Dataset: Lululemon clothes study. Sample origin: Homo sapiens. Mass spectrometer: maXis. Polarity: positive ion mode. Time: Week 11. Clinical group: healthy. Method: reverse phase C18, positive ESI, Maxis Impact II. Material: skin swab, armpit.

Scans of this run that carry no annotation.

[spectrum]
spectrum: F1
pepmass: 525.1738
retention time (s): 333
525.1747;1000
185.0918;198
189.1124;108
225.1215;99
431.1925;99
225.0409;96
93.0703;90
510.7248;90
127.0588;87
494.3235;87
295.1706;84
471.1913;84
107.0954;81
149.0651;81
523.3312;81
306.1092;78
401.2657;78
439.1230;78
446.2923;78
453.3374;78
119.0865;75
239.1747;75
360.2790;75
369.1900;72
506.3372;72
508.3442;72
266.2259;69
317.2646;69

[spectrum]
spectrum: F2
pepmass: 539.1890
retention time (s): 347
539.1857;1000
417.1537;120
525.3563;110
183.1759;107
537.0374;103
360.0978;97
111.0806;87
170.1161;87
337.2718;87
189.1125;83
383.2305;83
403.1871;83
510.2707;80
262.1218;77
367.2070;77
115.9626;73
418.1590;73
502.2411;73
216.1122;70
227.1521;70
341.2406;70
376.7437;70
464.2232;70
484.1969;70
505.3521;70
506.3420;70
228.1286;67
337.1036;67

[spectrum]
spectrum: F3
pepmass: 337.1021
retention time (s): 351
337.1000;1000
335.2172;292
139.1125;229
195.1019;208
227.9780;201
105.0341;181
321.2391;153
209.1111;146
335.1609;132
253.2063;125

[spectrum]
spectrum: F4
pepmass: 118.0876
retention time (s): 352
118.0860;1000
100.9977;181
113.7385;42

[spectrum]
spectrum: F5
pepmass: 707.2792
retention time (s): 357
365.1345;1000
366.1382;418
211.1118;118
465.2837;115
163.0964;112
277.2227;112
652.8124;112
664.0186;112
337.1768;105
365.0890;105
165.1297;101
325.1634;101
553.1242;98
227.1193;94
278.0921;94
366.1124;94
521.2562;94
551.2944;94
187.1241;91
239.1379;87
366.2261;87
366.7874;87
704.4274;87
367.1559;84
386.2657;84
452.2274;84
250.1515;80
264.1667;80

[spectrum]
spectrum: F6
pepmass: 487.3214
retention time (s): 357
487.3234;1000
470.2922;400
162.0222;364
97.0976;327
145.0995;318
453.2928;318
367.2948;300
155.0768;291
485.2010;282
369.2171;273
469.3275;273
354.2116;264
382.2371;255
471.2868;255
95.0850;245
207.2093;245
283.1730;245
368.2725;245
109.1039;236
249.2263;236
251.1415;236
299.2322;236
384.3112;236
177.1643;227
227.1851;227
425.3078;218
452.2783;218
469.2010;218

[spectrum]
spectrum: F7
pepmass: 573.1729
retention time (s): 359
573.1758;1000
149.0578;129
477.3149;129
381.1021;125
555.3553;122
201.0069;118
243.1580;118
97.0661;114
480.1646;114
325.2780;110
245.0653;106
317.1830;106
112.0881;103
287.2017;103
430.2336;103
527.4531;103
215.1499;99
291.2428;99
415.3088;99
470.2925;95
507.2965;95
313.2654;91
547.2660;91
120.0773;87
247.1335;87
332.2832;87
361.2018;87
239.1254;84

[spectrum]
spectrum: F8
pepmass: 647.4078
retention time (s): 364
647.4097;1000
554.3669;222
159.1172;215
163.1068;187
179.1434;172
149.1286;169
145.0599;141
203.1803;130
316.1136;127
137.0838;123
179.0506;123
99.0443;120
255.2137;120
264.2124;120
137.1351;116
199.0864;116
365.2068;116
143.9601;113
162.1367;113
309.1803;113
366.1284;113
385.2415;113
155.0398;109
201.1689;106
351.1790;106
433.3051;106
196.1273;102
215.1815;102

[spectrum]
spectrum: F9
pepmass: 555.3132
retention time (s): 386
555.3170;1000
537.4137;245
221.1327;231
341.2335;224
535.4282;218
213.1045;211
477.7421;211
529.3707;211
551.2947;211
233.2009;204
317.2686;204
553.3687;204
552.3707;190
279.2325;184
413.8456;184
519.3849;184
215.1268;170
473.3167;170
209.1172;163
301.1439;163
473.3329;163
513.6821;163
214.0212;156
235.0627;156
467.2190;156
181.0235;150
240.1832;150
323.2022;150

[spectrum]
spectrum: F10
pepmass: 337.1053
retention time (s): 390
337.1026;1000
173.1343;351
298.9735;324
320.2938;237
266.3004;219
229.1039;211
309.0533;202
151.0923;193
231.1824;193
247.1521;193
291.2318;184
317.2041;184
260.1326;175
311.2242;149
335.2555;140

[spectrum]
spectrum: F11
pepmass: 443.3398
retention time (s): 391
443.3339;1000
89.0605;477
435.2166;295
221.1084;258
385.1776;227
380.1056;220
428.3515;212
257.2465;197
407.2592;197
441.3311;197
177.1109;182
260.1035;182
420.1723;182
279.1985;167
381.3101;167
419.1279;167
425.3356;167
427.3599;167
333.3146;159
133.0907;151
240.1609;151
407.1829;151
292.2146;144
441.3001;144
259.2082;129
315.1501;129
437.7671;129
237.1613;114

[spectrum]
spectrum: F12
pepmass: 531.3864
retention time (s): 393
531.3898;1000
513.1350;250
327.1914;208
91.0543;190
193.0875;167
507.4936;167
373.3031;161
233.0849;155
137.1324;149
472.9390;149
359.2362;143
413.9379;143
379.1086;131
133.0701;125
375.1985;125
407.1992;125
501.0271;125
463.2404;119
401.1457;101
419.2219;101
528.3907;101
279.2286;95
488.3638;95
529.3101;89
230.8222;77
528.4777;77
529.4075;77
525.8121;71

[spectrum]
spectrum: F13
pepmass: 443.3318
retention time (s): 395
443.3331;1000
387.2249;193
346.2100;151
85.1025;133
144.0769;128
294.2201;128
441.3032;124
441.3317;124
344.9623;119
175.0262;115
159.0323;110
253.1810;110
220.9636;106
235.1479;106
317.2823;106
436.8181;106
285.1501;101
385.1741;96
285.1030;92
441.1869;92
220.9015;87
265.2422;87
407.2919;87
424.3346;87
311.0101;83
441.0656;83
221.0435;78
250.1701;78

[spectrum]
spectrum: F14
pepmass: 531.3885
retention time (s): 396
531.3848;1000
494.3545;125
252.1806;122
507.5164;118
258.1452;115
383.1211;115
199.0943;97
416.2672;97
471.3858;97
456.3528;90
512.3463;90
518.3273;90
143.1080;87
178.0878;83
183.2108;83
201.1622;83
118.0954;80
233.1306;80
435.2505;80
283.1158;73
453.3331;73
481.0378;73
247.1460;66
286.9183;66
361.2246;66
492.8678;66
529.3631;66
97.0642;59

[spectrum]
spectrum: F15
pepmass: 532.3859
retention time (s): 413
532.3873;1000
319.1900;148
235.0532;78
388.2679;78
530.2420;78
393.3148;75
245.0403;70
315.1786;70
370.2237;70
474.3001;70
329.8698;68
242.1435;65
363.1080;65
196.1184;62
210.9958;62
213.1652;62
132.9852;60
266.8923;60
300.1869;60
529.3527;57
224.1245;49
512.3461;49
204.1786;47
451.3084;47
207.0113;44
431.2999;44
454.9329;44
468.3208;39

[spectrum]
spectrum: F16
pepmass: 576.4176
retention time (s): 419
576.4186;1000
177.1138;305
297.1994;296
439.3022;296
113.0600;259
397.3417;259
398.3547;250
443.1843;250
193.1208;241
215.0739;241
289.1658;232
365.1449;232
425.2498;232
261.1068;222
558.1934;222
471.2819;204
203.1526;194
292.2013;194
336.2043;194
552.7770;194
504.8771;185
574.4246;185
295.0609;167
525.0225;167
529.3665;167
557.3327;167
521.3375;148
557.4362;139

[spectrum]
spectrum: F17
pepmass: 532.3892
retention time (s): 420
532.3917;1000
529.6818;385
118.0932;294
472.3291;275
530.3229;275
131.0837;266
321.2393;266
357.2539;257
428.7934;257
529.3485;257
458.3377;248
281.7738;239
337.1144;229
393.2440;229
432.2892;229
137.1185;211
513.3025;211
345.2400;202
347.2633;202
251.2266;193
252.1207;193
313.2162;183
329.1688;183
355.0403;183
513.5010;183
530.4625;156
433.9470;138
528.6294;138

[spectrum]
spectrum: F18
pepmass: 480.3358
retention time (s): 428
133.0869;1000
471.7992;873
373.2199;683
199.1169;651
222.2148;651
89.0609;635
439.2610;619
334.1993;603
375.2006;603
177.1140;571
166.0907;524
401.2101;524
195.1270;508
199.0916;476
330.3007;476
374.2186;476
400.3170;476
464.3390;460
471.3127;460
330.2320;444
455.2434;444
175.1239;428
477.2761;428
241.2490;413
418.4685;413
174.0844;397
464.2661;397
468.7782;397

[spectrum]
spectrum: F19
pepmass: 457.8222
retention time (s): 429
449.3114;1000
89.0608;704
177.1110;617
340.7232;506
97.1043;445
267.1886;432
449.8134;432
450.3084;432
134.0899;420
176.9284;420
111.1204;408
135.0902;408
137.0998;408
289.1710;408
133.0856;395
351.7084;383
166.0852;371
450.7968;371
457.8235;371
181.1117;358
349.2105;358
141.1588;346
210.1261;346
243.0463;346
348.7232;346
447.8503;333
419.2876;321

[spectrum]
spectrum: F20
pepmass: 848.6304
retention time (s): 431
848.6241;1000
177.1143;344
89.0512;204
807.9895;188
285.2864;183
141.1682;177
330.3148;172
441.2619;172
831.6032;172
90.0613;156
209.1053;156
133.0883;151
233.1092;151
329.3094;151
351.2228;151
808.9974;151
113.0537;140
842.4213;140
421.2224;129
439.1561;129
543.9819;129
777.4996;129
208.0182;124
223.1536;124
241.2611;124
327.1986;124
355.0662;124
795.3481;124

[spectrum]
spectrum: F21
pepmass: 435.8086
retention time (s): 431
325.2742;1000
197.2271;923
417.3299;846
155.1807;820
375.1986;795
377.2094;795
136.1175;769
177.1137;769
133.0839;744
215.1819;744
239.1422;744
329.1793;744
233.0663;718
381.3182;718
393.2002;692
429.2219;692
99.0480;667
285.2844;667
427.2808;641
141.1658;590
189.1615;590
221.1411;590
425.8207;590
97.0994;564
268.8609;564
225.2678;539
180.1373;513
327.0797;513

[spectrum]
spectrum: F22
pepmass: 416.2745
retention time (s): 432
416.2708;1000
414.3219;316
331.2242;272
311.1823;263
89.0588;246
397.2666;211
217.1702;202
265.1741;184
267.1625;184
312.1949;184
334.1446;184
285.1232;175
141.1659;149
414.2747;149
169.1045;140
290.1896;123

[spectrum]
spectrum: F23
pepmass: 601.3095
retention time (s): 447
601.3093;1000
599.4878;743
499.2458;406
117.0889;366
215.0534;327
413.2617;317
133.0931;307
341.1740;307
259.0417;287
395.8981;277
471.1824;277
221.1353;257
257.1317;248
585.4308;238
598.4253;238
260.0331;228
316.1021;218
472.1815;218
177.1084;208
283.1726;208
315.1052;208
324.7860;208
483.3641;208
500.2608;208
503.6652;198
555.0360;198
598.3717;198
598.4838;198

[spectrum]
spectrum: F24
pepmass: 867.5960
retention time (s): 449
867.5994;1000
864.6642;68
177.1138;57
863.6479;53
506.7719;38
221.1442;36
227.0289;34
299.1803;34
441.2663;34
115.0807;33
771.2102;32
358.9156;30
442.2709;30
331.1842;29
485.2795;29
863.5694;29
265.1740;28
457.3275;28
479.0263;28
723.8993;28
800.5183;28
378.1362;27
864.8808;27
512.3372;26
710.5341;26
291.1945;24
536.6539;24
574.2147;24

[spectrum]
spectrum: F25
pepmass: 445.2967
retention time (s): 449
445.2938;1000
417.6620;317
329.6891;246
85.0915;239
117.0933;239
134.0921;218
188.1031;204
207.0514;197
337.1947;190
407.3320;190
306.1579;176
443.3420;176
220.1325;169
133.0863;162
347.1889;162
411.3590;155
177.1109;148
281.9542;148
173.0663;141
440.7937;141
377.2112;134
437.2303;134
283.1627;120

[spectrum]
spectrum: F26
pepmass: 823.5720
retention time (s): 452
823.5759;1000
665.4452;125
820.8797;125
820.6608;115
445.3040;101
568.4644;98
751.4726;98
388.2247;94
157.0993;91
471.9609;91
89.0606;87
163.1115;84
311.1435;84
343.1817;77
719.5335;77
475.9887;73
123.0436;70
457.8258;70
821.4276;70
746.3932;66
821.6045;66
481.6712;63
612.4001;63
486.2494;59
583.4810;59
819.6135;59
821.5132;59
351.7306;56

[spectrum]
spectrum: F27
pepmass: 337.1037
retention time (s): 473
337.1072;1000
114.0980;325
277.2126;267
335.1829;192
321.3107;150

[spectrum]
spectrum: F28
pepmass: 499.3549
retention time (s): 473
499.3591;1000
496.4257;307
140.1055;290
342.7873;237
279.1823;211
384.2017;211
497.3568;193
164.1280;184
209.1141;184
181.9193;167
226.1476;158
183.1004;149
348.8795;149
415.7596;140
381.2485;114
465.3393;114

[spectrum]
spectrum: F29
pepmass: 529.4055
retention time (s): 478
529.4071;1000
447.7614;135
527.3840;125
493.4025;92
526.4195;73
526.6708;69
507.9692;66
526.4698;59
302.8737;56
409.3318;43
328.1250;36
411.0500;20

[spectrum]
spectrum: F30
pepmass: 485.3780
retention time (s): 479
485.3821;1000
115.1105;361
173.1573;177
99.0501;155
118.0998;152
117.0908;116
289.2373;116
99.0778;108
81.0281;97
174.1528;94
185.1298;94
372.2462;90
483.3165;90
389.2381;87
159.1379;83
175.1450;79
385.2604;79
477.5677;79
427.2691;76
231.1949;72
309.2288;72
443.3022;72
157.1220;69
359.7880;69
413.8008;69
271.0175;65
413.3877;65
440.8109;65
